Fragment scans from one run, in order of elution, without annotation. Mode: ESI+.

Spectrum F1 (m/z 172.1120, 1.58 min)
172.112 100
166.987 3
148.977 11
144.046 1
130.966 5
126.127 2
126.037 17
125.961 4
112.111 1
107.950 2

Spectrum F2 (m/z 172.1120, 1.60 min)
172.112 100
166.987 3
148.976 11
130.966 5
126.127 2
126.037 20
125.961 4
107.950 2

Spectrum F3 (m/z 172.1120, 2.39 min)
172.112 100
166.987 2
154.086 1
148.977 9
144.047 1
130.966 4
126.037 14
125.961 3
111.955 1
108.958 1
107.950 2
106.985 1
102.957 1

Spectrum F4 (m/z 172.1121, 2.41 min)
172.112 100
166.988 2
154.085 1
148.977 11
130.966 5
126.091 1
126.037 15
125.961 3
107.949 2

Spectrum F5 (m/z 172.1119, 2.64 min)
172.112 100
166.987 2
154.086 1
148.977 13
144.047 1
130.966 5
126.037 14
125.961 5
112.137 1
112.075 1
107.950 2
83.085 1
82.977 1
82.027 1

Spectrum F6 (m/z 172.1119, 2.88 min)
172.112 100
166.986 3
154.085 1
148.976 12
130.966 6
126.037 14
125.960 4
125.896 1
107.950 2
82.033 1
71.928 1
70.028 1
60.968 1

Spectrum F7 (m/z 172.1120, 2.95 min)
172.112 100
166.987 3
154.085 1
148.977 11
130.966 5
126.037 14
125.961 4
124.891 1
107.950 2
64.943 1

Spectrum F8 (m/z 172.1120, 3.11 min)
172.112 100
166.987 3
148.977 12
143.139 1
140.156 1
130.966 6
126.037 12
125.961 4
107.949 2
66.909 1
64.914 1
59.000 1

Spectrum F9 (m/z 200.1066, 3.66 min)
200.107 100
182.118 1
146.961 1
137.821 1
128.950 1

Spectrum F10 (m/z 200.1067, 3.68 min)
200.107 100
182.118 2
146.961 1
128.950 1
76.000 1

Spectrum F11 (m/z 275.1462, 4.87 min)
275.147 85
257.136 100

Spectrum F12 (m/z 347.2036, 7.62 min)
347.206 65
329.193 100
315.177 72

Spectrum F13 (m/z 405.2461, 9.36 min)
405.245 63
387.235 100
373.219 84

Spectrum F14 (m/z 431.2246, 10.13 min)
261.130 51
243.120 100

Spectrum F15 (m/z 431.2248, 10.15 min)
261.130 46
243.121 100

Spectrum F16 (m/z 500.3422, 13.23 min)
213.148 10
200.136 14
199.133 100

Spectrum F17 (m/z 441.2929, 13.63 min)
250.177 100
214.105 54
171.099 15

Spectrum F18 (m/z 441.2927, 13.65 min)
250.177 100
214.105 57
171.099 15

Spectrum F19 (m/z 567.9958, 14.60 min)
323.011 100
293.972 17
242.979 6
224.968 12

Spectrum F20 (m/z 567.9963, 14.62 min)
323.011 100
293.972 16
242.979 6
224.969 11

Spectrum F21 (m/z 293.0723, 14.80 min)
293.073 100
253.107 1
233.072 1
233.036 17
219.057 1

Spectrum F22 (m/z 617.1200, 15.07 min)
321.053 92
320.060 14
319.058 100
255.113 13
189.005 15
188.017 8
187.009 38
155.037 5
100.075 12

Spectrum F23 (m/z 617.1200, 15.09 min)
321.054 89
320.060 14
319.058 100
255.114 11
189.005 15
188.017 9
187.010 35
155.037 4
100.076 12

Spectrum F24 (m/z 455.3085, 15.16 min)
250.177 100
228.120 45
185.115 13

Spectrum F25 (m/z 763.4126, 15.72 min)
450.283 37
336.120 100
214.104 28

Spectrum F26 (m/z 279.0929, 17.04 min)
279.093 100
262.081 5
229.194 1
219.057 14
149.023 1

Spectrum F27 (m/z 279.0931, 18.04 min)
279.093 100
262.176 1
251.142 1
237.126 1
233.134 2
223.147 1
219.119 2
219.057 13
205.104 4
193.102 1
193.048 1
191.089 4
187.149 1
177.073 3
173.131 1
165.072 1
163.057 4
159.116 1
151.056 1
149.042 2
149.024 1
145.100 1
139.074 1
137.095 1
135.116 1
111.080 1
109.100 1

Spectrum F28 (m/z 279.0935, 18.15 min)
279.093 100
262.174 2
251.143 1
237.127 1
233.133 1
223.111 1
219.119 4
219.057 15
205.104 4
191.089 5
187.147 1
177.073 5
173.131 1
165.073 1
163.148 1
163.057 11
159.116 1
149.042 4
149.023 1
123.117 1
121.100 1
119.085 1
109.101 1
105.069 1
95.085 1
81.070 1

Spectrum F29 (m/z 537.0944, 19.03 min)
537.095 58
520.092 100
459.050 6
451.096 25
343.092 11
169.065 5
125.005 17

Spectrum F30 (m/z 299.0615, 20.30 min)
281.189 58
256.850 49
248.853 47
239.180 100
237.958 56
229.159 57
186.178 50
177.161 53
138.091 45
115.077 44
102.868 50
100.076 72
81.069 46
67.964 43
61.916 46

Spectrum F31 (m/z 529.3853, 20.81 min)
529.386 100
319.188 3
294.212 2
293.208 48
259.167 9

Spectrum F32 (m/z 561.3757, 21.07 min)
561.375 100
473.324 16
363.211 2
325.198 60
259.167 32
237.146 6
193.158 4
127.036 12
111.117 5

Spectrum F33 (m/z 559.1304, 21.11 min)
559.132 61
527.370 7
526.374 22
396.271 13
353.281 20
352.282 100
339.274 4
338.267 28
293.211 11
194.162 19
193.158 34
176.151 14
175.148 24
136.120 5
135.116 9
133.101 5
119.085 4

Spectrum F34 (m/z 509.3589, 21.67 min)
509.359 100
472.667 2
337.350 2
281.267 4
273.183 18
259.167 23
201.131 2
164.000 2
161.973 2
149.866 2
142.882 2
133.101 2
122.154 2
119.022 2
84.017 2
74.999 2
72.092 2

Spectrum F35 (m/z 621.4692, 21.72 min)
621.470 66
386.295 18
385.292 100

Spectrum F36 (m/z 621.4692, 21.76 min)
621.469 73
386.295 11
385.292 100

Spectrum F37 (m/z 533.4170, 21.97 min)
533.417 100
298.243 12
297.240 96

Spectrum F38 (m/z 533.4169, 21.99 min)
533.417 100
298.243 14
297.240 100

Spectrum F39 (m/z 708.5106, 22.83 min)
551.329 19
495.265 100
439.202 40
383.137 7
247.205 5

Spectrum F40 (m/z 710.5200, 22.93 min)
640.943 4
621.034 6
573.969 4
553.335 19
552.330 7
497.271 100
496.268 80
495.266 17
441.207 22
440.205 25
439.202 12
387.292 4
384.140 8
383.138 4
335.666 4
197.830 4

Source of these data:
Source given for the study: environmental samples
Mass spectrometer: Q Exactive
Preparation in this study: Solid-phase extraction (PPL) of seawater and microlayer samples, then untargeted LC-MS/MS on a Q Exactive.
Run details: extract: solid-phase extraction (PPL); material: filter; setting: seaspray mesocosm
Title: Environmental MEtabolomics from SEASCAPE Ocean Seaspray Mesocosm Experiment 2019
